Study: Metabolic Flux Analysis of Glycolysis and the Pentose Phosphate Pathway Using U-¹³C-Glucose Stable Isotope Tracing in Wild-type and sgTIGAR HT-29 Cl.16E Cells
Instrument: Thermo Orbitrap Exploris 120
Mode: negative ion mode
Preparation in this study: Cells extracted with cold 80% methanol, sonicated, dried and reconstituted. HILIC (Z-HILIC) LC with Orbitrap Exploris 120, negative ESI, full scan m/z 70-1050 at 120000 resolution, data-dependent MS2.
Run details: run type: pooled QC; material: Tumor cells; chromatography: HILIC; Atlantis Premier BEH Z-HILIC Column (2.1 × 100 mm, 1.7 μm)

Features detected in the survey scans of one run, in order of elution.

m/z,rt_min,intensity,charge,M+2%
99.006,6.95,3.4e4,-,-
72.993,6.96,8.7e4,-,-
85.029,6.96,3.6e4,-,-
83.025,6.97,9.5e4,-,-
134.047,6.97,2.5e5,-,-
80.917,6.97,4.1e4,-,-
129.056,6.98,3.1e4,-,-
72.993,6.99,8.2e4,-,-
109.016,6.99,5.1e4,-,-
118.993,6.99,4.6e4,-,-
131.083,7.01,5.3e4,-,-
123.902,7.01,2.3e4,-,-
116.072,7.01,1.3e5,-,-
92.025,7.01,1.0e5,-,-
98.949,7.01,7.3e4,-,-
88.988,7.01,6.5e4,-,-
80.002,7.03,9.8e4,-,-
118.016,7.03,7.0e4,-,-
112.999,7.03,3.1e4,-,-
126.031,7.04,5.7e4,-,-
118.051,7.05,5.4e4,-,-
136.026,7.05,4.2e4,-,-
88.988,7.06,6.3e4,-,-
85.029,7.06,3.8e4,-,-
145.027,7.07,6.9e4,1,-
155.046,7.07,2.3e4,-,-
154.947,7.08,2.4e4,-,-
96.020,7.09,1.3e5,-,-
156.078,7.09,2.2e4,-,-
131.083,7.09,2.7e5,1,-
80.002,7.09,9.7e4,-,-
72.993,7.09,9.0e4,-,-
98.949,7.09,7.4e4,-,-
118.016,7.09,6.9e4,-,-
104.013,7.09,5.1e4,-,-
111.009,7.09,4.5e4,-,-
76.970,7.09,3.9e4,-,-
118.927,7.09,2.3e4,-,-
135.042,7.10,1.1e5,-,-
117.929,7.10,9.0e4,-,-
145.027,7.10,6.5e4,-,-
123.902,7.10,2.4e4,-,-
83.025,7.12,1.0e5,-,-
72.993,7.12,9.1e4,-,-
96.009,7.12,6.6e4,-,-
119.017,7.13,1.0e5,-,-
85.029,7.13,3.9e4,-,-
111.009,7.14,3.9e4,-,-
112.999,7.14,3.3e4,-,-
98.949,7.15,7.4e4,-,-
98.025,7.15,5.0e4,-,-
109.041,7.16,2.7e4,-,-
83.025,7.18,1.0e5,-,-
119.947,7.18,4.3e4,-,-
88.040,7.18,2.9e5,-,-
94.981,7.18,8.5e4,-,-
145.027,7.18,6.9e4,-,-
108.031,7.18,3.1e4,-,-
96.020,7.19,1.3e5,-,-
112.015,7.19,4.6e4,-,-
106.028,7.19,2.3e4,-,-
136.026,7.20,4.0e4,1,-
118.927,7.20,2.8e4,-,-
72.993,7.21,7.7e4,-,-
112.922,7.21,5.5e4,-,-
126.031,7.21,5.4e4,-,-
109.016,7.21,5.0e4,-,-
106.041,7.21,3.4e4,-,-
90.010,7.22,6.5e4,-,-
98.025,7.22,5.2e4,-,-
85.029,7.22,4.7e4,1,-
130.087,7.22,1.9e5,-,-
117.929,7.22,9.2e4,-,-
148.970,7.22,3.0e4,-,-
118.016,7.23,6.8e4,-,-
126.031,7.23,5.6e4,-,-
102.056,7.24,4.0e4,-,-
112.999,7.24,3.3e4,-,-
136.026,7.25,3.9e4,-,-
108.032,7.25,3.0e4,-,-
119.017,7.26,9.8e4,-,-
94.981,7.26,9.6e4,-,-
98.949,7.26,7.7e4,-,-
123.902,7.26,2.2e4,-,-
95.025,7.26,3.4e4,-,-
143.108,7.28,5.5e4,-,-
73.030,7.29,1.7e5,-,-
92.013,7.29,3.0e4,-,-
92.025,7.30,1.1e5,-,-
96.009,7.30,6.3e4,-,-
85.029,7.30,3.7e4,-,-
79.018,7.31,2.8e4,-,-
83.025,7.31,1.0e5,-,-
106.041,7.31,3.5e4,-,-
88.040,7.32,2.8e5,-,-
96.020,7.32,1.2e5,-,-
111.020,7.32,6.5e4,-,-
78.919,7.32,3.3e4,-,-
126.031,7.33,5.0e4,-,-
135.042,7.34,9.8e4,-,-
